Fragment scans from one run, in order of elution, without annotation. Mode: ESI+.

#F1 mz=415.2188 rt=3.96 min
87.0530 / 10
94.9192 / 7
107.0519 / 8
115.0073 / 9
120.0863 / 9
120.9701 / 9
130.0814 / 14
133.1025 / 7
135.0797 / 7
139.0449 / 8
148.0047 / 7
150.0625 / 7
155.1427 / 10
168.0832 / 9
174.9922 / 7
184.1276 / 7
197.0285 / 9
197.0816 / 8
200.0338 / 7
200.9880 / 11
205.1416 / 19
225.0973 / 11
227.1028 / 7
233.0804 / 100
234.0841 / 23
235.0907 / 12
258.0561 / 9
261.0280 / 7
261.1147 / 7
263.0551 / 9
269.9900 / 10
303.0343 / 7
303.1486 / 7
316.0966 / 9
352.0791 / 8
355.1143 / 12

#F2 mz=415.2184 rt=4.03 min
79.0599 / 10
95.0568 / 7
98.8811 / 9
105.0460 / 9
107.0520 / 6
107.0910 / 7
123.0913 / 7
149.0611 / 5
165.0280 / 6
168.0936 / 8
181.0871 / 9
189.0449 / 6
192.8850 / 9
205.1306 / 18
206.1326 / 9
223.0265 / 9
227.0607 / 8
230.0663 / 7
233.0799 / 100
234.0826 / 15
234.1150 / 7
245.0659 / 21
258.1106 / 8
260.0591 / 6
262.9103 / 5
263.0781 / 8
264.0880 / 6
266.9774 / 7
269.1318 / 8
309.1624 / 6
313.2125 / 8
316.0580 / 5
327.0721 / 9
353.9692 / 5
378.0309 / 7
384.7469 / 7

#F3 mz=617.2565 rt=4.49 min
83.1080 / 6
91.0650 / 8
95.0549 / 7
97.0398 / 6
97.0711 / 6
97.9976 / 6
150.1016 / 6
159.1195 / 6
168.1014 / 6
176.0432 / 7
179.1238 / 6
180.0775 / 6
185.0412 / 8
187.0143 / 6
207.1013 / 10
239.9820 / 7
243.9087 / 7
249.0234 / 8
294.0773 / 6
303.1662 / 6
307.1595 / 6
309.0437 / 9
337.1866 / 6
338.1619 / 6
342.0330 / 7
359.1154 / 6
375.2058 / 6
377.0810 / 6
402.1702 / 6
403.9901 / 6
442.7840 / 7
450.1891 / 6
510.6613 / 6
528.5958 / 6
615.2377 / 7
617.2568 / 100

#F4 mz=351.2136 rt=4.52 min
106.0732 / 13
107.0807 / 11
109.0789 / 11
114.0435 / 22
118.0757 / 9
121.0138 / 10
122.9942 / 12
124.0302 / 8
130.0632 / 13
136.1236 / 13
136.9225 / 9
149.9456 / 10
160.0440 / 18
162.0968 / 10
163.0803 / 11
167.0719 / 8
175.1080 / 10
179.0066 / 7
183.0530 / 11
189.0721 / 13
192.0741 / 9
213.0503 / 10
217.0584 / 10
223.0382 / 11
229.0782 / 8
249.0670 / 13
254.0008 / 10
260.0878 / 7
265.1517 / 9
277.1110 / 10
309.1656 / 9
319.0829 / 13
324.2166 / 9
333.2045 / 8
349.2011 / 11
351.2118 / 100

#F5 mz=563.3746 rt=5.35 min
145.1078 / 20
161.1369 / 14
180.0749 / 20
191.1554 / 17
222.8813 / 17
223.1306 / 16
227.1481 / 16
234.1031 / 17
243.1581 / 15
261.1054 / 14
267.1642 / 17
271.0857 / 14
277.1015 / 20
285.1201 / 15
335.1130 / 15
343.0228 / 15
349.1541 / 16
351.1478 / 14
351.1776 / 14
359.2135 / 14
365.1073 / 17
365.2212 / 18
381.2072 / 16
387.2193 / 16
445.2513 / 14
449.2787 / 14
450.0965 / 15
451.1599 / 16
464.2368 / 15
465.1067 / 14
494.3484 / 15
507.0070 / 16
507.2801 / 16
543.2202 / 14
561.3401 / 18
563.3752 / 100

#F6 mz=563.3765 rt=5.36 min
79.0777 / 12
80.0617 / 15
99.0512 / 13
99.9931 / 11
103.0431 / 11
108.0498 / 12
112.0910 / 13
121.1059 / 13
127.1153 / 10
144.1325 / 12
153.1293 / 11
155.0762 / 11
207.1301 / 9
223.0624 / 12
227.1302 / 10
259.0603 / 10
263.1234 / 11
265.1198 / 10
266.1501 / 12
277.0883 / 10
283.0429 / 11
313.2094 / 12
336.1254 / 10
337.7419 / 10
341.2452 / 13
343.1996 / 10
346.1409 / 10
380.3423 / 11
383.2048 / 9
393.0066 / 11
405.2219 / 10
422.2475 / 10
438.9818 / 9
484.8786 / 12
485.0844 / 9
563.3745 / 100

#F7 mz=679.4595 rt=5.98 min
101.0892 / 8
109.0334 / 8
131.0901 / 7
160.0361 / 8
207.0813 / 7
208.1382 / 9
211.1429 / 8
219.0195 / 9
231.2227 / 8
234.1669 / 7
235.1048 / 8
256.0901 / 6
276.0304 / 6
290.1838 / 7
321.1213 / 6
324.1833 / 7
335.0765 / 7
343.1406 / 7
347.2327 / 7
351.1813 / 6
355.2235 / 7
367.1307 / 6
389.1250 / 6
393.2430 / 8
399.1741 / 6
404.2379 / 6
421.2105 / 9
431.3972 / 7
487.9737 / 8
491.2109 / 6
583.2239 / 7
647.3044 / 7
676.3500 / 7
677.3074 / 7
677.4353 / 7
679.4560 / 100

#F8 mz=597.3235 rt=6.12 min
81.0767 / 11
82.9540 / 10
85.1094 / 13
97.1063 / 12
98.9918 / 13
107.0890 / 11
125.0996 / 11
135.0867 / 11
141.0964 / 10
157.1049 / 14
178.9641 / 12
189.1194 / 12
194.0849 / 11
213.1056 / 10
227.1308 / 20
233.0820 / 10
293.1799 / 17
294.1862 / 10
325.1659 / 13
335.0289 / 10
340.8427 / 11
385.2382 / 10
387.2454 / 15
395.2120 / 12
398.2211 / 11
409.2185 / 33
410.2172 / 11
413.2146 / 11
416.2353 / 11
437.2119 / 13
438.2182 / 15
517.3535 / 10
525.9252 / 12
583.3213 / 10
595.2548 / 10
597.3246 / 100

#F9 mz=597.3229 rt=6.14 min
101.0671 / 12
123.0868 / 12
152.0879 / 13
153.0976 / 13
177.0439 / 11
183.1035 / 11
211.0955 / 23
214.0147 / 11
227.1058 / 10
227.1328 / 12
228.1315 / 10
245.1331 / 11
261.0857 / 10
275.0104 / 11
285.1263 / 10
292.7966 / 10
306.8457 / 12
317.2108 / 14
322.9436 / 11
331.1758 / 13
342.0694 / 12
355.1742 / 10
365.1294 / 12
383.1963 / 11
392.1974 / 11
409.2190 / 29
415.2218 / 12
421.0670 / 10
437.2127 / 15
447.0770 / 11
454.4416 / 16
463.0247 / 12
476.9395 / 11
528.1793 / 13
595.3416 / 31
597.3237 / 100

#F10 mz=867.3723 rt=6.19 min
310.1875 / 5
437.1927 / 6
438.2001 / 4
451.2654 / 4
453.0856 / 3
453.1662 / 100
454.1689 / 22
455.1695 / 11
456.1681 / 6

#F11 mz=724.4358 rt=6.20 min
125.1019 / 6
151.1165 / 8
183.0667 / 6
185.1164 / 6
215.0165 / 6
219.1401 / 7
227.1241 / 8
237.1451 / 6
242.9318 / 12
254.1057 / 6
267.1562 / 7
274.0984 / 7
279.1867 / 6
287.1712 / 6
289.0877 / 6
292.3074 / 7
299.0409 / 8
306.1675 / 6
360.2201 / 7
361.6967 / 7
383.2085 / 8
423.2773 / 8
435.2578 / 6
437.1915 / 100
438.1947 / 39
439.2014 / 18
440.2071 / 6
441.0123 / 6
501.0046 / 7
516.0571 / 7
517.6298 / 6
531.1492 / 6
553.0538 / 6
580.2607 / 6
637.4321 / 7
675.4118 / 6

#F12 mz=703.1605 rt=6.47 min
160.9963 / 9
201.2445 / 7
209.1083 / 6
210.1185 / 6
215.0220 / 7
227.1328 / 9
233.0364 / 6
246.1394 / 8
249.2020 / 6
273.2201 / 6
309.2950 / 7
318.0894 / 7
319.1113 / 7
337.0998 / 12
338.1125 / 6
353.0645 / 12
357.1926 / 6
360.1969 / 6
362.0895 / 6
386.2375 / 6
388.2050 / 7
389.0432 / 24
389.1920 / 6
389.2711 / 7
390.0446 / 6
390.0794 / 6
391.0461 / 19
392.0507 / 9
406.8593 / 6
407.0566 / 100
408.0566 / 19
409.0532 / 26
410.0399 / 13
411.0587 / 8
428.0628 / 6
701.4013 / 8

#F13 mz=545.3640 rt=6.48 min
115.0414 / 7
149.0634 / 10
149.0974 / 9
179.0003 / 9
197.0174 / 11
206.0896 / 8
207.0067 / 11
207.1010 / 7
223.1124 / 9
227.1268 / 9
231.0954 / 8
233.0819 / 10
261.1853 / 8
271.2031 / 8
283.0256 / 8
285.0592 / 9
307.9052 / 9
321.1029 / 7
331.2156 / 9
337.1037 / 55
338.1075 / 19
347.2173 / 7
362.2559 / 10
372.2632 / 7
386.1476 / 8
387.2891 / 9
388.1659 / 8
408.0591 / 7
431.2025 / 9
449.2696 / 7
480.4798 / 7
499.2213 / 8
502.3441 / 7
525.1638 / 8
526.8644 / 8
545.3612 / 100

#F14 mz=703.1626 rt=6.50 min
149.0662 / 4
151.0845 / 4
213.1607 / 3
267.0559 / 3
371.0796 / 4
389.0442 / 37
390.0512 / 10
391.0423 / 11
391.0908 / 5
391.3015 / 3
407.0551 / 100
408.0602 / 20
409.0534 / 30
410.0601 / 6
427.0600 / 4
463.4613 / 3

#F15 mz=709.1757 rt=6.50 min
109.1038 / 4
114.9519 / 4
179.1450 / 4
201.0923 / 4
249.0466 / 4
294.2271 / 4
313.1948 / 5
329.8641 / 4
332.2077 / 5
332.7260 / 4
337.1041 / 100
337.1644 / 8
338.1071 / 20
371.0753 / 5
391.2290 / 4
392.2090 / 4
393.0405 / 5
395.1163 / 5
395.1917 / 4
396.1847 / 4
397.1032 / 4
397.2175 / 4
399.0683 / 11
408.0575 / 6
409.0522 / 5
409.1090 / 4
410.0536 / 9
411.0485 / 10
412.0568 / 5
415.0438 / 5
417.0804 / 10
418.0916 / 4
436.2948 / 4
452.0464 / 4
486.1174 / 4
491.3381 / 4

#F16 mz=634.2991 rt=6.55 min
119.0953 / 9
151.0896 / 8
162.0819 / 11
183.1071 / 10
183.1367 / 9
205.1010 / 10
219.1048 / 10
261.1567 / 9
283.1331 / 10
285.0597 / 9
289.1216 / 9
295.8937 / 13
300.2143 / 8
307.1562 / 11
313.0862 / 8
318.2141 / 10
319.1864 / 9
319.2133 / 8
320.1826 / 75
321.1846 / 30
321.2646 / 9
322.1941 / 8
323.1606 / 7
328.1014 / 9
337.1042 / 100
338.1059 / 30
340.3185 / 9
347.0216 / 10
353.1570 / 12
357.1707 / 9
397.2305 / 8
481.2914 / 8
507.2801 / 8
592.2986 / 10
631.2990 / 8
632.2456 / 13

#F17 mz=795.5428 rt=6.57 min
107.0952 / 12
117.0950 / 8
128.1369 / 11
210.2541 / 11
233.1610 / 11
277.1046 / 9
307.1002 / 8
322.1691 / 8
323.1594 / 11
337.1061 / 8
368.9724 / 9
397.1628 / 8
437.1840 / 8
442.9804 / 9
447.1951 / 9
452.1311 / 9
481.1558 / 9
482.2640 / 9
483.2686 / 10
484.9131 / 9
485.2108 / 10
487.3017 / 10
498.1829 / 8
523.2800 / 10
531.1396 / 12
549.5715 / 10
553.2452 / 11
674.4352 / 9
680.2399 / 10
695.3373 / 10
725.2421 / 8
727.4387 / 10
763.0898 / 11
785.3688 / 9
791.4386 / 10
795.5463 / 100

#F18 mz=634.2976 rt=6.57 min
134.1136 / 11
157.1049 / 14
219.1811 / 14
239.9418 / 12
249.1676 / 11
252.1827 / 14
264.0687 / 14
317.1393 / 12
317.2748 / 13
319.1151 / 14
319.1932 / 11
320.1838 / 100
321.1858 / 23
323.1644 / 26
327.0003 / 16
335.1525 / 59
336.1573 / 19
337.1060 / 73
337.2448 / 12
338.1068 / 38
340.3952 / 11
347.1991 / 13
353.1646 / 27
357.1442 / 16
373.2267 / 11
391.0579 / 12
403.0515 / 13
467.2651 / 12
469.3515 / 11
470.2390 / 11
482.1985 / 11
508.6596 / 16
561.3071 / 11
579.3347 / 11
595.3325 / 32
596.3232 / 23

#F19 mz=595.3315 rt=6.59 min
125.1286 / 13
149.1025 / 13
164.9337 / 15
195.0945 / 11
229.1719 / 14
247.0763 / 10
255.1494 / 12
279.0941 / 13
293.1646 / 11
293.2088 / 12
300.0146 / 14
317.1530 / 29
317.7037 / 15
318.1113 / 13
318.2141 / 10
319.1545 / 13
320.1832 / 14
324.1671 / 16
334.8038 / 12
335.1561 / 100
335.2201 / 14
336.1527 / 22
337.1089 / 33
339.1058 / 11
353.1641 / 67
354.1662 / 22
383.2281 / 15
407.2732 / 24
437.2129 / 14
459.2904 / 11
463.2224 / 13
537.2784 / 12
575.1905 / 19
578.2086 / 11
581.3149 / 12
595.3294 / 40

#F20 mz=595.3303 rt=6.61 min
123.0516 / 11
123.1178 / 10
145.1125 / 11
195.1083 / 19
223.1424 / 10
225.1065 / 11
243.7380 / 10
253.2129 / 10
279.1194 / 13
286.9724 / 11
294.2000 / 10
299.1096 / 10
299.1577 / 10
304.1327 / 11
315.1592 / 10
315.1894 / 13
317.1425 / 50
319.1509 / 13
333.2523 / 10
335.1509 / 100
336.1588 / 19
337.1902 / 11
338.1948 / 10
339.1729 / 11
353.1643 / 97
354.1629 / 15
361.2054 / 12
373.2193 / 10
387.2426 / 10
402.2021 / 11
483.2120 / 16
539.2606 / 14
540.2731 / 16
576.2015 / 13
579.3225 / 14
595.3329 / 40

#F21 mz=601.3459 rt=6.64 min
96.0983 / 9
97.1180 / 6
98.9838 / 9
109.1100 / 6
125.0995 / 12
127.1173 / 6
153.0946 / 8
159.0893 / 6
163.1209 / 7
193.1362 / 7
217.1288 / 6
227.0610 / 6
227.1291 / 10
245.1145 / 6
253.1526 / 7
295.1176 / 7
313.1385 / 6
316.9561 / 7
320.2487 / 6
323.1599 / 100
323.2184 / 6
324.1648 / 14
324.6535 / 6
325.1618 / 12
329.1893 / 6
337.1002 / 10
374.2026 / 6
378.0578 / 6
383.2392 / 6
399.2369 / 7
487.3892 / 8
523.2888 / 6
525.0137 / 6
536.2966 / 6
569.3274 / 7
599.3560 / 8

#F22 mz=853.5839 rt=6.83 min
98.9957 / 10
117.1122 / 12
125.1040 / 13
149.1411 / 13
164.9258 / 11
171.1067 / 10
175.1392 / 11
192.1265 / 10
241.1718 / 9
261.1115 / 11
265.1097 / 13
277.0085 / 11
315.1043 / 9
326.1631 / 10
343.2543 / 10
371.1612 / 12
441.2038 / 9
473.1357 / 9
484.3439 / 10
517.0460 / 9
521.1220 / 10
537.3943 / 22
538.4193 / 10
543.1499 / 12
599.9370 / 9
635.3903 / 12
665.1643 / 9
671.3719 / 11
715.3932 / 12
757.2688 / 9
757.4384 / 9
761.3716 / 11
797.5261 / 9
804.4234 / 10
821.3658 / 12
853.5865 / 100

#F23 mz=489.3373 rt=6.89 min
91.0592 / 11
104.9971 / 12
105.0786 / 12
123.0863 / 11
127.1129 / 11
130.0519 / 13
179.0758 / 12
182.0620 / 14
202.9853 / 13
205.0836 / 11
208.1523 / 13
215.1037 / 11
229.9486 / 11
233.0820 / 12
234.8790 / 11
249.2020 / 12
277.1673 / 12
279.1631 / 12
289.0907 / 12
295.1586 / 12
314.1664 / 13
325.3057 / 10
353.1542 / 11
366.1472 / 23
371.1808 / 14
383.1554 / 17
385.2264 / 13
394.0312 / 11
401.1630 / 22
417.1644 / 11
419.1739 / 32
427.1011 / 13
437.1786 / 21
438.1839 / 11
487.2997 / 12
489.3400 / 100

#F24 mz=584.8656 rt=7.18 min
89.0694 / 11
109.8902 / 9
127.1602 / 11
131.0788 / 10
133.0937 / 8
135.0843 / 9
155.1010 / 8
171.1044 / 7
188.1035 / 10
195.1168 / 9
196.1121 / 8
209.1196 / 7
212.1407 / 9
227.1752 / 8
242.2859 / 100
243.2899 / 13
266.9355 / 7
275.2386 / 7
291.2371 / 8
292.2380 / 7
293.2090 / 7
314.1635 / 9
317.2292 / 8
335.2131 / 8
342.2062 / 8
365.1260 / 7
366.1460 / 7
389.1739 / 7
395.2878 / 7
399.0950 / 7
449.1400 / 7
538.9987 / 7
569.3693 / 8
581.3694 / 8
582.1830 / 10
583.2675 / 6

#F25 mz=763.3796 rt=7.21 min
124.1301 / 4
146.9837 / 4
184.0819 / 11
185.0792 / 5
203.0451 / 4
263.2394 / 4
293.1791 / 5
308.8657 / 4
321.1447 / 7
337.1211 / 4
356.8777 / 4
365.1362 / 32
366.1381 / 5
382.1121 / 4
417.0728 / 6
418.1238 / 5
421.2323 / 100
421.3445 / 7
422.2388 / 9
423.2412 / 4
423.2747 / 4
423.3265 / 5
424.2406 / 5
425.2510 / 6
435.0887 / 5
435.2290 / 4
437.0856 / 5
479.0743 / 4
484.3753 / 4
497.1768 / 5
501.2852 / 4
505.3488 / 4
518.3992 / 4
708.3033 / 4
731.3748 / 4
761.0547 / 4

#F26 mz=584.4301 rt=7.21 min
109.1060 / 4
150.0165 / 6
154.9475 / 4
163.0806 / 8
163.1567 / 5
165.0972 / 9
167.1108 / 4
215.1040 / 4
217.1994 / 5
221.9978 / 5
242.0714 / 4
242.2852 / 100
243.2871 / 15
244.2914 / 5
261.2179 / 5
306.2094 / 4
321.2852 / 5
343.2365 / 5
347.2180 / 5
349.0650 / 4
365.1360 / 17
365.1909 / 5
366.1346 / 12
407.2143 / 4
411.0892 / 6
421.4513 / 5
433.3607 / 4
435.1709 / 4
444.8069 / 4
446.8299 / 4
479.0309 / 4
479.2484 / 5
508.9785 / 4
547.6678 / 5
566.3110 / 5
581.3777 / 4

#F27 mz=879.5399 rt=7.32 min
127.1152 / 7
149.1073 / 7
200.9995 / 12
219.0989 / 7
222.8842 / 7
234.8640 / 7
243.2789 / 8
263.0103 / 7
263.1974 / 7
284.1374 / 9
312.7590 / 8
335.1929 / 6
351.2073 / 9
362.7598 / 7
365.1368 / 100
365.7368 / 8
366.1387 / 45
367.1372 / 12
367.4202 / 7
439.3398 / 7
445.2218 / 8
459.2561 / 8
481.2651 / 6
487.0431 / 8
497.1544 / 9
516.4094 / 7
537.3954 / 21
538.3932 / 14
555.2063 / 7
585.0013 / 7
587.2295 / 8
685.3255 / 10
712.3771 / 8
784.4002 / 8
876.5313 / 8
877.5010 / 8

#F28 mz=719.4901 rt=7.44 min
95.0897 / 10
117.0972 / 10
121.0335 / 11
123.0847 / 11
123.9573 / 11
125.0974 / 11
126.0574 / 9
151.0455 / 12
153.1415 / 10
159.1095 / 12
164.9362 / 11
168.0762 / 10
175.0976 / 11
189.1105 / 11
196.0645 / 9
198.0513 / 9
204.0866 / 16
205.1236 / 10
208.1008 / 11
277.1476 / 10
282.2807 / 13
298.2679 / 13
311.1895 / 9
315.1469 / 11
340.3109 / 9
365.1403 / 13
384.3922 / 10
385.2462 / 10
395.2715 / 11
437.2672 / 10
477.3525 / 9
478.2706 / 12
542.8122 / 9
574.3476 / 12
586.0161 / 10
719.4911 / 100

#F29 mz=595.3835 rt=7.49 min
97.1045 / 10
113.1414 / 10
115.0437 / 10
123.1223 / 12
133.0936 / 13
155.0143 / 10
166.0948 / 11
203.1131 / 10
214.1198 / 12
227.1422 / 11
235.1445 / 11
240.1392 / 10
248.2181 / 12
262.2052 / 10
267.1791 / 10
299.1511 / 10
301.1349 / 14
315.2284 / 12
319.1155 / 10
320.2204 / 13
320.9789 / 14
321.2443 / 19
337.2196 / 10
340.2709 / 11
341.1603 / 12
387.2350 / 10
411.3069 / 12
422.3659 / 12
423.1711 / 11
431.3519 / 11
494.2601 / 10
500.2710 / 10
503.3034 / 11
535.2789 / 11
593.3831 / 12
595.3779 / 100

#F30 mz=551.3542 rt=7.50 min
89.0637 / 12
98.0429 / 12
133.1050 / 12
159.1270 / 10
164.9311 / 14
183.1177 / 15
183.1392 / 11
191.1058 / 11
196.1063 / 11
196.1286 / 15
197.1376 / 12
205.0838 / 10
208.1008 / 10
236.1696 / 10
237.1604 / 10
242.2877 / 12
243.9894 / 10
251.1484 / 12
269.1580 / 15
274.0655 / 10
279.1534 / 10
289.1620 / 11
301.1425 / 15
320.1103 / 10
321.2387 / 11
339.1715 / 10
358.2495 / 10
369.1902 / 15
372.7623 / 12
465.2436 / 12
474.2869 / 11
491.2547 / 13
519.8289 / 10
549.1850 / 11
549.3391 / 12
551.3549 / 100

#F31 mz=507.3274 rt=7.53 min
121.1079 / 12
135.0844 / 8
160.0510 / 9
165.1340 / 12
170.0941 / 8
171.1223 / 9
175.0712 / 9
181.9869 / 8
199.1324 / 9
200.1020 / 8
202.1083 / 8
209.0827 / 9
213.1084 / 10
226.1065 / 9
227.1299 / 8
234.1758 / 10
244.1755 / 9
257.7657 / 8
258.9831 / 9
269.0665 / 10
269.1382 / 11
301.1446 / 8
305.1934 / 8
316.3264 / 11
337.2118 / 8
347.8548 / 9
353.0161 / 10
367.3336 / 11
369.0791 / 8
405.2332 / 9
410.9072 / 9
452.2070 / 8
480.8635 / 8
488.9352 / 9
505.3337 / 23
507.3268 / 100

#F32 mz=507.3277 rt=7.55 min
93.0750 / 9
94.0343 / 11
97.1082 / 11
98.0408 / 11
109.0726 / 9
125.0639 / 8
126.0729 / 14
170.0993 / 10
182.9831 / 13
183.0987 / 9
200.1041 / 9
201.0894 / 10
231.1226 / 9
234.1590 / 9
240.0710 / 12
241.0329 / 9
244.1413 / 8
255.1299 / 9
267.1136 / 11
291.2239 / 9
294.1293 / 9
299.1746 / 11
308.9036 / 9
323.0079 / 8
327.0360 / 11
333.1786 / 10
381.2144 / 9
402.1697 / 8
415.1814 / 8
421.2163 / 13
425.9761 / 11
445.3177 / 9
446.1193 / 12
451.3070 / 10
461.1873 / 10
507.3276 / 100

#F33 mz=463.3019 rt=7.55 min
84.0911 / 12
111.0473 / 8
112.0571 / 7
121.1078 / 8
127.0411 / 12
156.0800 / 12
163.0752 / 11
168.0961 / 7
225.0645 / 8
232.1300 / 10
257.1565 / 8
265.0870 / 8
270.8628 / 8
279.1432 / 7
294.1690 / 7
297.0433 / 7
307.2220 / 7
330.0193 / 11
333.2447 / 8
338.1688 / 7
351.2926 / 7
353.1131 / 7
360.3517 / 9
373.2726 / 10
378.1877 / 13
384.2633 / 7
387.2344 / 7
393.7116 / 7
400.2426 / 9
401.1698 / 10
419.2283 / 9
424.1851 / 7
429.2935 / 13
445.2716 / 9
460.1250 / 10
463.3002 / 100

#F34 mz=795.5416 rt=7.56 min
117.0993 / 13
121.1079 / 13
135.1051 / 14
137.1087 / 11
142.1703 / 12
161.1265 / 13
184.0764 / 22
229.0121 / 10
230.1415 / 11
237.0132 / 10
244.8687 / 11
279.1994 / 13
289.1380 / 12
350.2539 / 13
359.1979 / 11
385.1678 / 12
403.2827 / 10
427.3557 / 12
431.0251 / 11
435.0707 / 10
449.1896 / 11
451.3197 / 12
453.2559 / 11
475.2264 / 11
495.3913 / 10
537.4136 / 10
564.3344 / 14
659.6184 / 12
684.3363 / 11
695.4313 / 11
697.4142 / 12
705.1683 / 11
724.4015 / 11
737.4501 / 11
779.4688 / 10
795.5350 / 100

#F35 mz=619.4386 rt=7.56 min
120.0471 / 8
121.1101 / 10
127.0860 / 11
137.1040 / 10
139.0848 / 11
144.0887 / 11
166.1007 / 10
172.0857 / 11
174.1413 / 10
175.1501 / 9
184.0791 / 9
198.0819 / 9
220.1326 / 10
235.1105 / 13
251.1356 / 9
279.1631 / 10
309.2216 / 9
323.1366 / 10
327.0324 / 9
329.1964 / 10
343.0333 / 9
375.2608 / 9
378.1660 / 8
386.0657 / 10
391.1717 / 8
415.2421 / 10
422.2753 / 10
437.2544 / 8
492.7975 / 10
533.3177 / 10
557.1652 / 11
575.4958 / 8
601.5350 / 10
616.4279 / 9
617.4316 / 17
619.4354 / 100

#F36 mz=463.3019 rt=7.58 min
91.0629 / 9
95.0934 / 11
98.0762 / 8
98.9877 / 9
131.0101 / 7
135.0080 / 6
145.1074 / 9
146.0956 / 9
156.0796 / 7
162.1068 / 7
169.0482 / 6
169.0766 / 7
172.9549 / 7
174.0782 / 8
184.0115 / 12
206.1208 / 6
215.0876 / 8
289.1614 / 6
299.0162 / 8
307.1694 / 7
307.8805 / 12
316.2377 / 7
321.1454 / 7
332.2146 / 8
337.1567 / 6
350.1568 / 6
367.1336 / 10
377.1999 / 8
397.2612 / 7
401.1415 / 6
401.1694 / 8
417.2452 / 9
442.1642 / 7
460.2712 / 7
460.3804 / 7
463.3010 / 100

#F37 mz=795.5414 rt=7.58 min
131.0716 / 8
143.1102 / 12
177.1152 / 9
178.1219 / 10
184.0708 / 17
190.1147 / 8
203.1239 / 9
261.1851 / 8
309.1968 / 10
321.1062 / 11
329.2214 / 9
346.1326 / 12
354.9305 / 9
356.1186 / 9
367.2136 / 13
413.8859 / 11
414.2175 / 9
438.2313 / 11
450.3063 / 10
451.2176 / 10
461.2637 / 9
465.2899 / 8
477.3180 / 11
478.7468 / 9
509.3405 / 11
537.4062 / 9
562.3380 / 9
595.2858 / 9
634.0775 / 10
657.1746 / 9
675.3792 / 9
688.2413 / 9
736.5427 / 10
791.6528 / 8
793.5220 / 11
795.5382 / 100

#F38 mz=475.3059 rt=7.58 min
56.9470 / 14
89.0672 / 15
95.0954 / 17
97.1101 / 17
99.1182 / 14
102.0726 / 14
121.1078 / 12
122.0853 / 19
133.0932 / 13
144.0057 / 21
149.0730 / 13
149.1337 / 15
166.0943 / 14
177.1174 / 19
188.1029 / 14
194.9829 / 18
201.1682 / 12
260.1068 / 14
280.8326 / 16
281.1458 / 13
301.0683 / 12
301.1615 / 12
313.7012 / 12
317.0088 / 13
327.7011 / 18
329.1745 / 15
331.1466 / 12
332.1349 / 13
333.1972 / 12
346.2287 / 16
348.2141 / 13
363.1979 / 14
410.6811 / 13
451.1799 / 13
473.3353 / 17
475.3036 / 100

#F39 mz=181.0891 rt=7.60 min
79.0633 / 11
104.0642 / 11
107.0559 / 100
108.0625 / 28
108.9397 / 7

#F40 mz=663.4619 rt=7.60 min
81.0050 / 7
86.1041 / 9
150.1086 / 7
163.1207 / 7
176.1351 / 8
177.1178 / 5
184.0777 / 10
187.1390 / 7
195.1189 / 6
206.0922 / 7
211.0990 / 7
227.1385 / 8
256.2230 / 7
258.0814 / 6
261.1850 / 6
267.1685 / 5
269.1606 / 5
311.1888 / 7
323.1754 / 7
323.2648 / 5
337.1310 / 6
343.1949 / 6
367.2592 / 6
376.2545 / 7
432.2552 / 7
472.1842 / 8
481.3947 / 6
490.3112 / 7
491.4034 / 5
492.3337 / 6
512.1705 / 7
569.4119 / 6
587.1895 / 5
594.4323 / 5
661.4219 / 6
663.4637 / 100

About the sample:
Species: Mus musculus
MS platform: maXis
Extract: ethanol-water (9:1)
Sex: female
Method: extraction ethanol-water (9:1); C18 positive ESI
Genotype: germ free
Health: healthy
Title: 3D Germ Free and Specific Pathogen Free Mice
